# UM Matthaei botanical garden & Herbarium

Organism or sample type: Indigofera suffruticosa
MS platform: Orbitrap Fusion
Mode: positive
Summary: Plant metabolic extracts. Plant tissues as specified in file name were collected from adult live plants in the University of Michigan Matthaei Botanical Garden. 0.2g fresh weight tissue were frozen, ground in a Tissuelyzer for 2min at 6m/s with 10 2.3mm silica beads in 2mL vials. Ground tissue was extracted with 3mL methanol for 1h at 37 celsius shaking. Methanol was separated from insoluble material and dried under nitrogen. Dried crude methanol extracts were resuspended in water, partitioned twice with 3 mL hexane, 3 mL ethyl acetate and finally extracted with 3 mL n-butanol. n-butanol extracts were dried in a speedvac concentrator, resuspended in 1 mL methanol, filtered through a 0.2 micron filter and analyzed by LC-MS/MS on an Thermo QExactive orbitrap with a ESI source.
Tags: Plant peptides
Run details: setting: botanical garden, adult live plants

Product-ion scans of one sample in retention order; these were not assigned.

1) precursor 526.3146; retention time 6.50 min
57.9002: 0.051; 115.0948: 0.065; 188.9844: 0.074; 403.4048: 0.065; 426.2613: 0.251; 465.8995: 0.065; 482.3250: 0.554; 526.3104: 1.000

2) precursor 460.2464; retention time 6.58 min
312.1933: 0.296; 337.0308: 0.032; 337.0670: 0.027; 416.2557: 1.000; 460.2456: 0.534

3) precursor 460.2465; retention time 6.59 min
82.9239: 0.022; 312.1935: 0.274; 337.0617: 0.053; 337.0999: 0.033; 416.2559: 1.000; 460.2468: 0.851

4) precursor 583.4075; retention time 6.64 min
57.0344: 0.054; 69.0461: 0.034; 82.9348: 0.033; 113.0968: 0.045; 114.0665: 0.932; 132.0899: 0.032; 155.0100: 0.088; 188.1392: 1.000; 337.0711: 0.080; 337.1101: 0.075; 341.3033: 0.046; 378.2626: 0.066; 396.2751: 0.462; 509.3341: 0.628; 583.4077: 0.719

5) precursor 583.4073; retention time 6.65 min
114.0664: 0.698; 138.0560: 0.047; 145.1787: 0.049; 155.0098: 0.131; 188.1394: 1.000; 337.0340: 0.083; 337.0730: 0.125; 337.1080: 0.094; 341.3052: 0.090; 396.2740: 0.448; 399.4274: 0.061; 509.3323: 0.493; 583.4084: 0.675

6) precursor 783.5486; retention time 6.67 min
59.0488: 0.035; 89.0575: 0.045; 89.9431: 0.040; 103.9221: 0.041; 182.0908: 0.043; 184.0739: 0.093; 184.1443: 0.049; 200.1372: 0.042; 337.0188: 0.044; 337.0641: 0.101; 337.1021: 0.096; 370.2694: 1.000; 438.8090: 0.051; 471.3166: 0.057; 574.3511: 0.048; 746.4326: 0.073; 783.5463: 0.736

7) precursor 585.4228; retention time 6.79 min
57.0341: 0.041; 82.9216: 0.034; 113.0967: 0.060; 114.0664: 0.780; 139.0244: 0.035; 188.1392: 1.000; 337.0529: 0.085; 337.0871: 0.079; 367.3444: 0.038; 398.2887: 0.526; 415.9658: 0.038; 479.0013: 0.047; 511.3498: 0.606; 558.2399: 0.045; 585.4220: 0.736

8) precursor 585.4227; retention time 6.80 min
82.9280: 0.040; 98.9540: 0.041; 113.0965: 0.071; 114.0664: 0.899; 188.1393: 1.000; 337.0730: 0.093; 337.1077: 0.080; 348.1622: 0.050; 398.2909: 0.382; 511.3479: 0.633; 517.1722: 0.056; 585.4237: 0.840

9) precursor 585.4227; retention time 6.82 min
50.0080: 0.046; 51.0616: 0.046; 114.0664: 0.880; 159.8129: 0.068; 188.1395: 1.000; 274.0755: 0.068; 398.2901: 0.392; 454.6735: 0.075; 498.5005: 0.074; 511.3502: 0.735; 585.4216: 0.774

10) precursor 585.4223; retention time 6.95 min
57.0344: 0.056; 113.0960: 0.023; 114.0664: 0.972; 146.8936: 0.020; 188.1393: 1.000; 380.2782: 0.052; 390.1204: 0.021; 398.2897: 0.540; 511.3489: 0.698; 585.4212: 0.780

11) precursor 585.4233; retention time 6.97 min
114.0665: 0.907; 168.1457: 0.068; 188.1393: 1.000; 273.8591: 0.063; 398.2895: 0.479; 511.3492: 0.691; 525.2173: 0.069; 585.4221: 0.708

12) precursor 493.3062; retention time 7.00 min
70.0658: 0.165; 201.1022: 1.000; 321.2622: 0.061; 465.3113: 0.090; 493.3062: 0.443

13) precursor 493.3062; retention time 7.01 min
70.0658: 0.137; 201.1022: 1.000; 320.2573: 0.021; 321.2620: 0.093; 465.3114: 0.075; 493.3059: 0.434

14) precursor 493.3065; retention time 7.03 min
70.0658: 0.197; 73.9543: 0.042; 201.1022: 1.000; 321.2608: 0.237; 336.9862: 0.079; 337.0200: 0.107; 337.0551: 0.058; 430.4967: 0.056; 465.3131: 0.074; 493.3070: 0.634

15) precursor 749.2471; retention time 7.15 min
105.0338: 0.345; 109.0286: 0.023; 117.0700: 0.021; 120.0808: 0.037; 224.1068: 1.000; 238.1226: 0.033; 252.1017: 0.489; 254.7978: 0.023; 256.1327: 0.138; 337.0424: 0.046; 337.0775: 0.048; 337.1156: 0.028; 340.4049: 0.023; 378.1356: 0.037; 494.1185: 0.033; 646.1196: 0.021; 659.7767: 0.022; 746.4628: 0.023

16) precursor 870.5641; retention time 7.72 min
184.0734: 0.054; 459.2162: 0.027; 460.2253: 0.022; 492.2521: 0.022; 505.2223: 0.007; 516.2484: 0.014; 519.2392: 0.100; 520.2469: 0.073; 531.2391: 0.109; 532.2448: 0.025; 533.2552: 0.054; 548.2789: 0.051; 559.2318: 0.008; 560.2405: 0.023; 591.2596: 0.146; 592.2661: 0.328; 593.2755: 0.051; 594.2785: 0.008; 690.6360: 0.010; 838.5392: 0.024; 870.5628: 1.000

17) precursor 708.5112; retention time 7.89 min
57.0707: 0.044; 59.0498: 0.033; 81.0706: 0.030; 95.0859: 0.024; 117.0917: 0.024; 149.1319: 0.025; 149.9218: 0.024; 184.0731: 0.049; 383.1407: 0.024; 437.3395: 0.052; 438.3456: 0.063; 439.2036: 0.125; 495.2662: 0.958; 551.3288: 1.000; 607.3911: 0.898; 663.4532: 0.620; 690.6342: 0.034

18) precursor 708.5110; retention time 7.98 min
57.0706: 0.029; 59.0497: 0.028; 95.0861: 0.034; 109.1011: 0.020; 184.0732: 0.041; 437.3406: 0.025; 438.3446: 0.052; 439.2026: 0.115; 452.3248: 0.031; 495.2661: 0.811; 551.3285: 1.000; 607.3906: 0.883; 663.4539: 0.608

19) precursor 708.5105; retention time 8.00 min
59.0499: 0.039; 83.0861: 0.027; 184.0733: 0.040; 437.3427: 0.037; 438.3448: 0.070; 439.2041: 0.114; 452.3212: 0.022; 495.2661: 0.884; 551.3290: 1.000; 607.3911: 0.894; 663.4539: 0.566

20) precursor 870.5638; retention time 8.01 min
184.0730: 0.010; 459.2178: 0.028; 460.2250: 0.020; 492.2521: 0.026; 503.2465: 0.006; 505.2225: 0.007; 516.2512: 0.016; 519.2390: 0.107; 520.2462: 0.080; 531.2390: 0.120; 532.2439: 0.017; 533.2544: 0.056; 548.2781: 0.057; 559.2314: 0.007; 560.2413: 0.018; 576.2753: 0.006; 591.2601: 0.127; 592.2665: 0.282; 593.2754: 0.035; 838.5390: 0.030; 870.5637: 1.000

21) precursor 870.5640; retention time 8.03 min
184.0734: 0.010; 459.2168: 0.028; 460.2257: 0.022; 492.2517: 0.023; 503.2444: 0.008; 505.2205: 0.008; 516.2512: 0.011; 519.2389: 0.111; 520.2463: 0.074; 531.2390: 0.112; 532.2429: 0.019; 533.2543: 0.051; 548.2780: 0.056; 559.2350: 0.006; 560.2410: 0.017; 591.2599: 0.141; 592.2663: 0.279; 593.2750: 0.039; 838.5385: 0.028; 870.5636: 1.000

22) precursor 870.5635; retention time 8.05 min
184.0732: 0.008; 459.2178: 0.030; 460.2237: 0.022; 492.2523: 0.025; 503.2446: 0.007; 505.2202: 0.009; 516.2503: 0.013; 519.2388: 0.112; 520.2463: 0.079; 531.2389: 0.121; 532.2429: 0.019; 533.2545: 0.051; 548.2778: 0.058; 559.2358: 0.008; 560.2422: 0.020; 591.2600: 0.131; 592.2664: 0.292; 593.2755: 0.040; 838.5404: 0.030; 870.5635: 1.000

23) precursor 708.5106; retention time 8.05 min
57.0706: 0.021; 59.0499: 0.023; 437.3404: 0.026; 438.3452: 0.044; 439.2046: 0.116; 452.3228: 0.020; 495.2657: 0.890; 551.3283: 1.000; 607.3911: 0.927; 663.4528: 0.554

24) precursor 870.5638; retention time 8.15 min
184.0736: 0.008; 459.2181: 0.032; 460.2252: 0.027; 492.2512: 0.025; 505.2216: 0.007; 516.2502: 0.015; 519.2388: 0.109; 520.2465: 0.082; 531.2391: 0.113; 532.2436: 0.020; 533.2545: 0.051; 548.2780: 0.059; 559.2341: 0.008; 560.2404: 0.024; 591.2599: 0.145; 592.2662: 0.306; 593.2749: 0.045; 594.2808: 0.006; 838.5391: 0.031; 870.5632: 1.000

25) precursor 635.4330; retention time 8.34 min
59.0499: 0.049; 131.1067: 0.064; 163.0726: 0.233; 177.0883: 1.000; 179.1039: 0.282; 193.1197: 0.331; 207.0990: 0.458; 209.1143: 0.103; 223.1301: 0.866; 239.1250: 0.193; 251.1250: 0.025; 253.1406: 0.396; 255.1560: 0.060; 269.1365: 0.030; 269.1708: 0.033; 285.1664: 0.041; 293.1715: 0.030; 297.1665: 0.029; 325.1992: 0.039; 339.2146: 0.039; 369.2243: 0.044; 635.4240: 0.063

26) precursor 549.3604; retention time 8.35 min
57.0706: 0.037; 59.0499: 0.035; 69.0704: 0.029; 83.0862: 0.035; 95.0861: 0.029; 97.1017: 0.034; 131.1068: 0.045; 163.0726: 0.335; 177.0883: 0.954; 179.1040: 0.102; 193.1197: 0.102; 207.0989: 1.000; 209.1144: 0.098; 223.1301: 0.439; 239.1250: 0.226; 251.1252: 0.046; 253.1406: 0.726; 255.1566: 0.039; 269.1355: 0.144; 283.1517: 0.111; 315.1774: 0.131; 369.2239: 0.053

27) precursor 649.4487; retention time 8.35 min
59.0500: 0.032; 131.1066: 0.047; 177.0883: 0.982; 193.1197: 0.380; 207.0989: 0.558; 223.1301: 1.000; 251.1262: 0.027; 253.1406: 0.639; 269.1716: 0.077; 283.1514: 0.038; 297.1669: 0.024; 299.1824: 0.091; 339.2132: 0.021; 369.2235: 0.052

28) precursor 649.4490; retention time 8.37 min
59.0500: 0.046; 131.1068: 0.054; 177.0883: 1.000; 193.1197: 0.387; 207.0989: 0.566; 223.1301: 0.988; 251.1253: 0.025; 253.1405: 0.544; 269.1716: 0.079; 283.1513: 0.032; 299.1824: 0.067; 369.2249: 0.050

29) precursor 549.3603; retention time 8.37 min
57.0706: 0.039; 59.0499: 0.031; 83.0860: 0.035; 95.0858: 0.028; 97.1016: 0.032; 131.1066: 0.045; 163.0726: 0.332; 177.0882: 1.000; 179.1040: 0.114; 193.1196: 0.098; 207.0988: 0.946; 209.1146: 0.108; 223.1300: 0.505; 239.1248: 0.259; 251.1252: 0.041; 253.1404: 0.767; 255.1558: 0.029; 269.1356: 0.168; 283.1513: 0.128; 315.1769: 0.137; 325.1976: 0.032; 369.2239: 0.071

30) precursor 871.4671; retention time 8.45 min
298.9833: 0.029; 313.2735: 0.058; 316.9942: 0.020; 317.1786: 0.078; 335.1906: 0.023; 335.2573: 0.037; 373.2056: 0.021; 449.1975: 0.033; 453.1703: 0.031; 471.1816: 0.042; 533.2549: 0.448; 541.1879: 0.020; 592.2680: 0.364; 593.2757: 1.000; 727.4203: 0.031

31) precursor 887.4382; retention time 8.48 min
268.9508: 0.027; 313.2739: 0.097; 314.9566: 0.022; 331.1353: 0.026; 333.1507: 1.000; 334.9613: 0.029; 335.2598: 0.026; 465.1715: 0.031; 469.1436: 0.287; 507.1761: 0.022; 531.2414: 0.025; 549.2508: 0.021; 573.4865: 0.120; 591.2607: 0.108; 608.2574: 0.025; 609.2701: 0.046; 645.4116: 0.021; 747.6918: 0.023

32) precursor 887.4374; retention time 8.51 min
64.0837: 0.023; 119.9541: 0.027; 148.0345: 0.024; 173.0418: 0.031; 313.2737: 0.099; 318.2440: 0.029; 333.1507: 1.000; 335.2580: 0.046; 370.9765: 0.035; 465.1682: 0.037; 469.1447: 0.348; 521.1902: 0.037; 522.6012: 0.030; 573.4899: 0.159; 645.4130: 0.045
